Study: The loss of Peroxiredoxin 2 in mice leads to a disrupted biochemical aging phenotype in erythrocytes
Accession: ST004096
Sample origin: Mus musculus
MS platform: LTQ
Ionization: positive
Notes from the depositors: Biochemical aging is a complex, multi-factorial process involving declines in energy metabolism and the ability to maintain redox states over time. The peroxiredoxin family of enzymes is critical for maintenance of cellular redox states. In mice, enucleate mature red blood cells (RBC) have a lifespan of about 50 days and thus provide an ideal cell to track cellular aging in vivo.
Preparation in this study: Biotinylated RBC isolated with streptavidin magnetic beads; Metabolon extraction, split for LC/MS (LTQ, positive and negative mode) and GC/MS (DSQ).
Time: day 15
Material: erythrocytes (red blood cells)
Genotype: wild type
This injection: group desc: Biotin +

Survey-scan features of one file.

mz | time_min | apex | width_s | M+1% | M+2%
227.0 | 0.64 | 2.1e5 | 4 | - | -
294.9 | 0.64 | 9.9e4 | 5 | - | -
236.2 | 0.65 | 1.5e5 | 1 | 11 | 19
104.1 | 0.66 | 7.7e5 | 1 | 7 | -
121.0 | 0.66 | 1.3e5 | 1 | - | -
198.2 | 0.66 | 1.2e5 | 1 | - | -
185.1 | 0.66 | 9.7e4 | 2 | - | -
147.1 | 0.66 | 1.3e6 | 2 | - | -
210.1 | 0.67 | 4.1e5 | 2 | - | -
226.1 | 0.67 | 2.6e5 | 3 | - | -
117.0 | 0.67 | 1.1e5 | 3 | - | -
99.2 | 0.67 | 1.0e5 | 4 | 13 | -
258.1 | 0.68 | 7.9e5 | 2 | 10 | 2
397.0 | 0.68 | 1.2e5 | 4 | 18 | -
285.9 | 0.68 | 1.5e6 | 3 | 8 | 4
374.9 | 0.68 | 2.7e5 | 3 | 11 | 8
148.1 | 0.68 | 2.6e5 | 3 | 11 | -
170.1 | 0.69 | 9.1e5 | 3 | 11 | 4
357.0 | 0.69 | 5.8e5 | 2 | 19 | 8
201.9 | 0.69 | 3.7e5 | 2 | 14 | 17
152.1 | 0.69 | 2.6e5 | 3 | - | -
339.1 | 0.69 | 2.4e5 | 2 | 17 | 7
356.0 | 0.69 | 1.7e5 | 3 | - | -
188.0 | 0.69 | 1.2e5 | 3 | - | -
118.1 | 0.70 | 5.6e5 | 2 | 8 | -
205.1 | 0.70 | 3.8e5 | 4 | 10 | -
285.1 | 0.70 | 2.6e5 | 4 | - | -
176.1 | 0.70 | 2.4e5 | 2 | 8 | -
472.7 | 0.70 | 1.3e5 | 3 | 14 | 7
374.0 | 0.70 | 1.2e5 | 3 | - | -
220.0 | 0.70 | 1.1e5 | 3 | - | -
132.1 | 0.73 | 6.0e5 | 2 | 10 | -
116.1 | 0.76 | 3.6e5 | 2 | - | -
162.1 | 0.76 | 9.2e4 | 2 | - | -
230.1 | 0.79 | 6.2e5 | 3 | 12 | 6
457.1 | 0.79 | 2.0e5 | 3 | 29 | -
306.1 | 0.90 | 1.3e5 | 2 | 16 | 5
160.1 | 0.90 | 5.6e5 | 2 | 9 | -
276.1 | 0.93 | 1.0e5 | 2 | 18 | -
118.1 | 1.02 | 1.9e5 | 2 | - | -
